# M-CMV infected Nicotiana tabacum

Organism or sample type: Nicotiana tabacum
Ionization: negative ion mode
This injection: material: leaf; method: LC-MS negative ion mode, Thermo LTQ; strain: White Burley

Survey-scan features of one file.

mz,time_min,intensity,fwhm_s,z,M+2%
298.4,6.06,1.8e3,6,-,-
945.5,6.06,1.5e3,6,-,-
878.0,6.06,1.4e3,5,-,-
704.6,6.06,1.3e3,4,-,-
309.4,6.06,1.2e3,15,-,-
769.6,6.06,1.2e3,5,-,-
698.6,6.06,1.1e3,4,-,-
549.6,6.06,1.0e3,5,-,-
514.4,6.06,9.6e2,6,-,-
381.6,6.07,2.3e3,4,-,-
594.9,6.07,2.1e3,3,-,-
493.4,6.07,1.7e3,5,-,-
983.1,6.07,1.5e3,3,-,-
931.5,6.07,1.3e3,6,-,-
649.2,6.07,1.2e3,4,-,-
382.5,6.07,1.1e3,6,-,-
462.6,6.07,9.8e2,18,-,-
496.4,6.07,9.4e2,7,-,-
503.4,6.07,6.9e2,2,-,-
724.7,6.07,3.3e3,10,1,-
452.6,6.07,1.3e3,9,-,-
429.0,6.07,1.2e3,4,-,-
235.2,6.07,1.0e3,12,-,-
385.4,6.07,8.5e2,3,-,-
564.9,6.07,8.4e2,3,-,-
277.4,6.08,4.9e3,15,-,-
699.6,6.08,3.5e3,8,-,-
369.3,6.08,2.6e3,2,-,-
703.5,6.08,2.0e3,2,-,-
134.1,6.08,1.9e3,13,-,-
967.2,6.08,1.8e3,2,1,-
228.3,6.08,1.6e3,12,-,-
609.0,6.08,1.4e3,4,-,-
493.7,6.08,1.4e3,7,-,-
139.1,6.08,9.7e2,15,-,-
802.7,6.08,7.9e2,3,-,-
921.4,6.09,3.1e3,5,-,-
920.6,6.09,2.0e3,8,-,-
170.1,6.09,1.8e3,5,-,-
407.4,6.09,1.7e3,3,-,-
901.7,6.09,1.6e3,4,-,-
280.6,6.09,1.6e3,4,-,-
429.4,6.09,1.5e3,3,-,-
739.5,6.09,1.4e3,3,-,-
878.9,6.09,1.4e3,4,-,-
479.6,6.09,1.3e3,4,-,-
756.7,6.09,1.0e3,5,-,-
895.8,6.09,7.0e2,6,-,-
926.5,6.10,3.2e3,8,-,-
820.8,6.10,3.1e3,8,-,-
355.1,6.10,3.0e3,18,-,-
956.4,6.10,2.9e3,5,1,-
395.0,6.10,2.7e3,7,-,-
515.5,6.10,2.2e3,4,-,-
352.5,6.10,2.2e3,4,-,-
767.8,6.10,2.1e3,5,-,-
735.8,6.10,2.0e3,10,-,-
168.1,6.10,1.8e3,4,-,-
880.5,6.10,1.4e3,4,-,-
855.7,6.10,1.4e3,9,-,-
687.0,6.10,1.3e3,3,-,-
687.8,6.10,1.1e3,3,-,-
341.3,6.10,1.0e3,8,-,-
823.7,6.10,1.0e3,3,-,-
965.4,6.10,9.4e2,4,-,-
979.7,6.10,8.6e2,4,-,-
384.4,6.10,7.9e2,3,-,-
270.3,6.10,1.8e3,5,-,-
620.8,6.10,1.7e3,5,-,-
734.8,6.10,1.6e3,10,-,-
657.6,6.10,1.6e3,1,-,-
623.6,6.10,1.5e3,4,-,-
259.3,6.10,1.4e3,7,-,-
387.3,6.10,1.0e3,8,-,-
723.6,6.11,4.7e3,11,-,-
911.4,6.11,4.0e3,12,1,-
595.6,6.11,2.9e3,9,-,-
654.9,6.11,1.7e3,13,1,-
641.6,6.11,1.5e3,13,-,-
364.6,6.11,1.4e3,5,-,-
211.2,6.11,1.2e3,7,-,-
973.9,6.11,1.2e3,4,-,-
485.5,6.11,1.1e3,6,-,-
291.4,6.11,1.1e3,6,-,-
978.9,6.11,6.6e2,3,-,-
409.5,6.12,4.7e3,4,1,-
776.8,6.12,4.2e3,5,-,-
577.4,6.12,1.8e3,6,-,-
704.1,6.12,1.8e3,4,-,-
278.5,6.12,1.7e3,16,-,-
271.3,6.12,1.5e3,8,-,-
652.2,6.12,1.5e3,7,-,-
144.3,6.12,1.4e3,5,-,-
365.5,6.12,1.3e3,8,-,-
132.1,6.12,8.3e2,9,-,-
432.7,6.12,8.3e2,4,-,-
367.5,6.13,3.1e3,4,-,-
371.0,6.13,2.0e3,3,-,-
587.7,6.13,1.6e3,8,-,-
739.1,6.13,1.5e3,2,-,-
368.6,6.13,1.4e3,4,-,-
390.2,6.13,1.3e3,6,-,-
891.2,6.13,1.3e3,6,-,-
195.1,6.13,7.7e2,8,-,-
674.9,6.13,3.1e3,3,-,-
633.4,6.13,2.8e3,9,-,-
898.9,6.13,2.6e3,7,1,-
952.5,6.13,2.3e3,4,-,-
395.4,6.13,2.1e3,3,-,-
651.1,6.13,1.6e3,6,-,-
505.4,6.13,1.6e3,5,-,-
971.3,6.13,1.5e3,3,-,-
950.6,6.13,1.2e3,4,-,-
465.6,6.13,7.7e2,8,-,-
631.9,6.13,6.8e2,4,-,-
943.7,6.14,2.5e3,1,-,-
927.5,6.14,2.3e3,10,-,-
599.4,6.14,1.6e3,12,-,-
443.5,6.14,1.3e3,11,-,-
251.2,6.14,1.3e3,3,-,-
439.7,6.14,1.3e3,5,-,-
321.3,6.14,7.0e2,4,-,-
449.7,6.14,6.9e2,8,-,-
804.8,6.15,2.6e3,6,-,-
898.3,6.15,2.5e3,5,-,-
337.6,6.15,2.4e3,3,-,-
703.4,6.15,2.2e3,6,-,-
635.5,6.15,1.9e3,4,-,-
160.2,6.15,1.6e3,9,-,-
856.6,6.15,1.4e3,5,-,-
933.6,6.15,1.3e3,8,-,-
301.3,6.15,1.1e3,7,-,-
678.6,6.15,8.9e2,4,-,-
803.3,6.16,2.2e3,6,-,-
976.4,6.16,1.4e3,1,-,-
368.9,6.16,1.1e3,3,-,-
377.4,6.16,1.1e3,7,-,-
692.8,6.16,1.1e3,7,-,-
555.7,6.16,8.5e2,3,-,-
607.6,6.16,2.9e3,10,1,-
751.2,6.16,2.3e3,2,-,-
474.5,6.16,1.8e3,7,-,-
956.8,6.16,1.7e3,4,-,-
821.5,6.16,1.7e3,4,-,-
845.4,6.16,1.3e3,4,-,-
752.8,6.16,1.3e3,7,-,-
862.5,6.16,9.0e2,9,-,-
632.9,6.17,3.4e3,4,1,-
968.9,6.17,2.1e3,5,-,-
634.5,6.17,1.7e3,8,-,-
857.2,6.17,1.6e3,4,-,-
351.1,6.17,1.2e3,5,-,-
215.2,6.17,1.2e3,12,-,-
429.0,6.17,9.8e2,4,-,-
579.5,6.17,9.1e2,4,-,-
669.5,6.18,2.1e3,5,-,-
858.5,6.18,2.1e3,5,-,-
764.7,6.18,1.9e3,5,-,-
355.6,6.18,1.9e3,4,-,-
354.6,6.18,1.7e3,3,-,-
878.8,6.18,1.3e3,4,-,-
547.6,6.18,1.1e3,4,-,-
534.7,6.18,1.0e3,2,-,-
653.8,6.18,1.0e3,7,-,-
649.7,6.18,1.0e3,5,-,-
906.8,6.18,9.4e2,5,-,-
640.8,6.18,9.3e2,6,-,-
688.8,6.18,9.2e2,7,-,-
211.2,6.18,9.1e2,3,-,-
453.6,6.18,8.4e2,8,-,-
307.4,6.18,7.8e2,3,-,-
989.3,6.18,7.7e2,4,-,-
280.4,6.19,4.8e3,2,-,-
787.7,6.19,4.7e3,4,1,-
744.8,6.19,2.2e3,6,-,-
836.6,6.19,2.1e3,4,-,-
970.6,6.19,1.8e3,2,-,-
353.2,6.19,1.7e3,5,-,-
535.7,6.19,1.5e3,9,-,-
609.6,6.19,1.4e3,6,-,-
808.0,6.19,1.2e3,6,-,-
485.4,6.19,1.2e3,5,-,-
197.2,6.19,1.2e3,6,-,-
738.8,6.19,9.0e2,3,-,-
233.1,6.19,7.0e2,31,-,-
709.6,6.19,2.3e3,6,-,-
106.4,6.19,2.3e3,5,-,-
607.9,6.19,2.2e3,3,-,-
419.6,6.19,1.9e3,3,-,-
687.5,6.19,1.3e3,5,-,-
479.5,6.19,1.3e3,5,-,-
553.7,6.19,1.2e3,10,-,-
392.6,6.19,1.2e3,5,-,-
212.1,6.19,1.0e3,25,-,-
539.6,6.19,9.8e2,7,-,-
959.7,6.19,9.6e2,6,-,-
981.8,6.19,9.0e2,6,-,-
431.5,6.19,8.7e2,3,-,-
867.5,6.19,7.4e2,5,-,-
513.5,6.19,7.3e2,4,-,-
613.1,6.19,6.8e2,2,-,-
416.2,6.19,6.5e2,7,-,-
829.6,6.19,6.2e2,6,-,-
947.6,6.20,4.3e3,3,1,-
820.5,6.20,3.3e3,9,-,-
901.7,6.20,1.6e3,6,-,-
909.6,6.20,1.1e3,4,-,-
973.0,6.20,9.3e2,5,-,-
691.7,6.20,8.8e2,6,-,-
361.5,6.20,7.3e2,5,-,-
217.2,6.20,6.9e2,3,-,-
305.4,6.20,6.4e2,5,-,-
706.4,6.20,6.0e2,6,-,-
732.7,6.21,4.3e3,9,-,-
675.7,6.21,2.3e3,6,-,-
871.5,6.21,1.8e3,9,-,-
596.5,6.21,1.7e3,4,-,-
594.8,6.21,1.2e3,7,-,-
770.7,6.21,9.2e2,4,-,-
323.4,6.21,9.0e2,15,-,-
769.7,6.21,8.3e2,7,-,-
564.7,6.21,6.5e2,5,-,-
335.5,6.21,6.2e2,3,-,-
847.0,6.22,4.4e3,7,-,-
606.8,6.22,4.3e3,13,-,-
674.8,6.22,3.3e3,4,-,-
782.7,6.22,2.5e3,3,1,-
624.8,6.22,2.2e3,5,1,-
803.7,6.22,2.2e3,6,-,-
726.8,6.22,2.1e3,3,1,-
749.6,6.22,2.1e3,3,-,-
676.7,6.22,2.0e3,4,-,-
965.5,6.22,1.8e3,2,-,-
381.4,6.22,1.8e3,3,-,-
695.9,6.22,1.7e3,9,-,-
368.4,6.22,1.7e3,3,-,-
391.2,6.22,1.4e3,9,-,-
964.4,6.22,1.1e3,6,-,-
685.6,6.22,1.1e3,3,-,-
755.6,6.22,9.8e2,11,-,-
413.0,6.22,8.1e2,6,-,-
828.1,6.22,7.5e2,4,-,-
244.9,6.22,7.2e2,34,-,-
341.4,6.22,7.2e2,4,-,-
714.6,6.22,4.4e3,5,1,-
172.4,6.22,3.4e3,7,-,-
643.0,6.22,3.2e3,3,-,-
888.3,6.22,3.0e3,5,-,-
887.3,6.22,2.9e3,8,-,-
697.6,6.22,2.6e3,6,1,-
813.6,6.22,2.6e3,4,-,-
885.3,6.22,2.5e3,5,-,-
326.6,6.22,2.0e3,3,-,-
365.2,6.22,1.9e3,2,-,-
493.5,6.22,1.6e3,5,-,-
349.5,6.22,1.6e3,9,-,-
959.3,6.22,1.4e3,4,-,-
691.4,6.22,1.4e3,2,-,-
451.5,6.22,1.4e3,6,-,-
686.7,6.22,1.4e3,2,-,-
668.8,6.22,1.4e3,4,-,-
971.6,6.22,1.3e3,6,-,-
806.3,6.22,1.1e3,3,1,-
969.9,6.22,1.1e3,4,-,-
369.5,6.22,1.1e3,7,-,-
420.5,6.22,1.1e3,7,-,-
552.7,6.22,1.0e3,4,-,-
427.4,6.22,9.6e2,4,-,-
291.3,6.22,6.4e2,6,-,-
424.5,6.22,6.3e2,8,-,-
821.7,6.23,4.6e3,4,1,-
843.7,6.23,4.0e3,3,-,-
712.7,6.23,3.5e3,5,1,-
889.1,6.23,3.4e3,3,1,-
327.5,6.23,3.0e3,3,-,-
888.1,6.23,2.8e3,9,-,-
845.9,6.23,2.4e3,5,-,-
716.6,6.23,2.0e3,3,-,-
393.1,6.23,1.6e3,6,-,-
987.8,6.23,1.6e3,4,-,-
768.7,6.23,1.4e3,5,-,-
908.7,6.23,1.3e3,5,-,-
658.0,6.23,1.2e3,3,-,-
881.0,6.23,1.2e3,8,-,-
958.4,6.23,1.2e3,5,-,-
771.7,6.23,1.0e3,3,-,-
849.6,6.23,1.0e3,7,-,-
863.5,6.23,8.6e2,5,-,-
419.5,6.23,8.6e2,3,-,-
998.0,6.23,8.3e2,4,-,-
397.5,6.24,3.4e3,3,1,-
717.0,6.24,3.0e3,6,-,-
872.8,6.24,2.6e3,4,-,-
956.4,6.24,1.3e3,3,-,-
984.6,6.24,1.2e3,9,-,-
983.6,6.24,1.1e3,5,-,-
740.6,6.24,1.1e3,3,-,-
987.0,6.24,8.9e2,4,-,-
688.8,6.24,8.8e2,3,-,-
966.4,6.24,7.7e2,6,-,-
356.3,6.25,2.3e3,5,-,-
188.2,6.25,1.9e3,9,-,-
869.7,6.25,1.7e3,9,1,-
182.2,6.25,1.6e3,15,-,-
627.7,6.25,1.4e3,6,-,-
929.4,6.25,1.1e3,5,-,-
856.8,6.25,5.8e2,2,-,-
175.1,6.25,1.6e3,13,-,-
838.7,6.25,7.6e2,4,-,-
824.9,6.25,7.5e2,4,-,-
264.3,6.26,1.1e3,2,-,-
397.1,6.26,7.0e2,3,-,-
243.0,6.27,3.3e3,7,-,-
228.3,6.27,1.3e3,6,-,-
484.7,6.27,1.3e3,6,-,-
392.7,6.27,1.0e3,5,-,-
384.8,6.27,8.4e2,5,-,-
743.3,6.27,7.1e2,2,-,-
295.2,6.27,6.6e2,13,-,-
228.8,6.28,4.0e3,11,-,-
440.6,6.28,1.4e3,6,-,-
506.9,6.28,9.9e2,5,-,-
270.4,6.28,8.8e2,9,-,-
490.5,6.28,6.2e2,2,-,-
299.3,6.28,5.7e2,9,-,-
949.1,6.28,5.6e2,4,-,-
254.5,6.29,3.3e3,14,-,-
286.8,6.29,1.2e3,6,-,-
195.1,6.29,6.5e2,24,-,-
437.0,6.29,6.2e2,6,-,-
358.9,6.29,5.6e2,5,-,-
104.1,6.29,3.5e3,23,-,-
416.9,6.29,7.4e2,5,-,-
264.8,6.30,2.4e3,4,-,-
370.7,6.30,1.7e3,4,-,-
198.1,6.30,1.5e3,23,-,-
257.1,6.30,1.2e3,3,-,-
327.0,6.30,7.6e2,4,-,-
378.8,6.31,1.0e3,6,-,-
364.9,6.31,8.9e2,6,-,-
362.7,6.31,8.8e2,6,-,-
418.0,6.31,6.8e2,5,-,-
873.4,6.31,5.6e2,2,-,-
272.8,6.32,1.3e3,11,-,-
106.1,6.32,9.7e2,26,-,-
367.8,6.32,6.9e2,4,-,-
334.1,6.32,6.3e2,4,-,-
347.9,6.32,6.0e2,2,-,-
500.9,6.32,5.7e2,6,-,-
314.6,6.33,8.8e2,6,-,-
386.8,6.33,7.5e2,8,1,-
250.9,6.34,2.2e3,12,1,-
176.1,6.34,5.8e2,24,-,-
128.1,6.34,1.6e3,25,-,-
209.0,6.34,6.4e2,25,-,-
388.8,6.34,5.8e2,17,-,-
350.8,6.34,5.7e2,9,-,-
114.1,6.36,1.4e3,35,-,-
364.6,6.36,5.9e2,8,-,-
162.1,6.37,1.8e3,31,-,-
206.2,6.37,9.4e2,9,-,-
314.8,6.37,8.4e2,19,-,-
230.0,6.37,8.3e2,11,-,-
231.1,6.37,7.9e2,20,-,-
82.2,6.37,7.0e2,10,-,-
206.9,6.39,1.8e3,21,-,-
118.1,6.39,1.1e3,32,-,-
170.1,6.39,1.1e3,34,-,-
164.1,6.40,4.4e3,34,-,-
142.1,6.40,1.2e3,15,-,-
200.1,6.40,9.5e2,26,-,-
192.3,6.40,8.9e2,6,-,-
264.3,6.41,9.1e2,8,-,-
236.3,6.41,6.8e2,10,-,-
160.2,6.42,1.1e3,6,-,-
220.2,6.42,6.9e2,9,-,-
320.7,6.43,5.7e2,14,-,-
86.2,6.44,1.2e3,10,-,-
222.2,6.44,7.3e2,17,-,-
144.2,6.44,2.7e3,12,-,-
259.0,6.45,6.9e2,3,-,-
250.3,6.46,1.6e3,12,-,-
272.3,6.48,6.4e2,7,-,-
372.2,6.50,6.8e2,2,-,-
90.2,6.51,3.5e3,25,-,-
156.1,6.55,8.9e2,41,-,-
88.4,6.59,4.2e3,7,-,-
236.6,6.62,1.9e3,22,-,-
178.4,6.62,1.7e3,6,-,-
317.7,6.62,5.9e2,21,-,-
111.2,6.64,2.6e3,11,-,-
192.8,6.66,2.0e3,27,-,-
192.2,6.77,8.4e2,8,-,-
160.2,6.81,7.5e2,12,-,-
82.5,6.85,8.2e2,8,-,-
222.1,6.90,1.1e3,4,-,-
96.2,6.94,1.7e3,19,-,-
82.5,7.00,6.6e2,9,-,-
222.0,7.25,5.9e2,7,-,-
96.1,7.29,1.6e3,8,-,-
